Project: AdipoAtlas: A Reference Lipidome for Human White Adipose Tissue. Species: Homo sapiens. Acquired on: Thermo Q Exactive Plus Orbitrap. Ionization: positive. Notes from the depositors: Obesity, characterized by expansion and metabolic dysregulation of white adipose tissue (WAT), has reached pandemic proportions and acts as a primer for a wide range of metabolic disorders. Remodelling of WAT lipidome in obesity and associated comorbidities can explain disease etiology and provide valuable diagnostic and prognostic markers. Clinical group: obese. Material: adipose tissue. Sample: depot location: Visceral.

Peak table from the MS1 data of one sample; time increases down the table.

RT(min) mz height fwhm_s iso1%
1.13 267.996 1.9e6 10 -
1.13 194.085 8.2e5 9 -
1.13 269.995 7.7e5 11 -
1.13 173.049 7.0e5 10 -
1.13 202.144 6.9e5 12 -
1.13 271.115 6.5e5 9 -
1.14 193.144 2.3e6 9 12
1.14 269.136 1.7e6 8 -
1.14 111.081 1.5e6 12 -
1.14 139.075 1.1e6 14 -
1.14 244.154 9.0e5 12 -
1.14 213.112 8.1e5 13 -
1.14 295.151 7.6e5 8 -
1.14 101.080 7.5e5 477 -
1.14 101.060 7.2e5 15 -
1.14 273.167 6.9e5 7 -
1.14 109.065 6.8e5 13 -
1.14 129.091 6.0e5 13 -
1.14 236.113 2.3e6 10 -
1.14 141.091 1.5e6 15 -
1.14 251.125 1.2e6 10 -
1.14 188.092 1.1e6 9 -
1.14 125.096 8.4e5 15 -
1.14 209.074 7.9e5 9 -
1.14 239.125 7.3e5 7 -
1.14 241.068 6.3e5 6 -
1.14 209.117 6.3e5 13 -
1.14 309.167 6.1e5 8 -
1.14 184.133 5.9e5 12 -
1.15 267.156 1.8e6 9 19
1.15 169.086 1.5e6 12 -
1.15 229.144 1.2e6 9 -
1.15 223.090 7.0e5 9 -
1.15 111.044 6.4e5 11 -
1.15 253.141 6.4e5 9 -
1.15 142.086 6.3e5 14 -
1.15 207.099 6.1e5 11 -
1.16 167.107 2.1e6 15 13
1.16 159.065 1.5e6 10 -
1.16 153.091 1.5e6 12 -
1.16 217.107 1.0e6 10 -
1.16 233.079 8.9e5 11 -
1.16 115.076 8.7e5 11 -
1.16 193.122 8.6e5 14 -
1.16 218.212 6.6e5 9 -
1.17 171.102 1.9e6 11 -
1.17 205.084 1.8e6 11 -
1.17 221.074 1.4e6 10 -
1.17 166.052 1.2e6 8 -
1.17 165.091 1.0e6 14 -
1.17 201.112 7.6e5 15 -
1.17 214.084 7.5e5 15 -
1.17 211.144 6.3e5 8 -
1.18 251.185 3.5e6 9 14
1.18 197.117 1.1e6 8 -
1.18 123.117 8.3e5 18 -
1.18 233.036 7.4e5 11 -
1.18 127.112 7.2e5 11 -
1.18 179.107 6.8e5 13 -
1.18 107.086 6.7e5 22 -
1.18 181.043 6.3e5 13 -
1.18 215.128 6.3e5 15 -
1.19 173.107 5.0e6 9 -
1.19 123.081 1.9e6 15 14
1.19 211.133 1.9e6 11 15
1.19 149.071 1.8e6 8 -
1.19 185.117 1.7e6 24 20
1.19 109.102 1.7e6 12 -
1.19 137.096 1.3e6 13 -
1.19 172.133 1.0e6 12 -
1.19 209.115 8.7e5 11 -
1.19 199.133 8.0e5 15 -
1.19 143.107 7.3e5 13 -
1.19 207.138 6.5e5 15 -
1.19 221.092 6.5e5 12 -
1.19 186.149 6.0e5 16 -
1.20 391.011 5.2e6 8 17
1.20 209.154 1.6e6 16 16
1.20 181.122 9.9e5 15 -
1.20 121.101 7.7e5 25 -
1.20 128.107 6.6e5 11 -
1.21 155.107 1.6e6 13 13
1.21 235.154 7.8e5 11 -
1.21 183.102 5.0e6 13 -
1.21 227.164 2.8e6 10 -
1.21 211.097 7.8e5 10 -
1.21 232.154 6.1e5 22 -
1.21 167.044 6.0e5 10 -
1.22 141.000 3.1e6 191 -
1.22 169.122 1.3e6 22 18
1.22 174.111 6.7e5 9 -
1.22 214.095 6.6e5 9 -
1.23 118.065 2.3e6 203 -
1.24 199.189 1.6e6 116 -
1.24 200.165 9.3e5 11 -
1.24 198.149 7.2e5 10 -
1.24 180.067 6.7e5 10 -
1.24 309.227 6.3e5 10 -
1.25 200.128 2.7e6 10 13
1.25 225.160 9.4e5 11 -
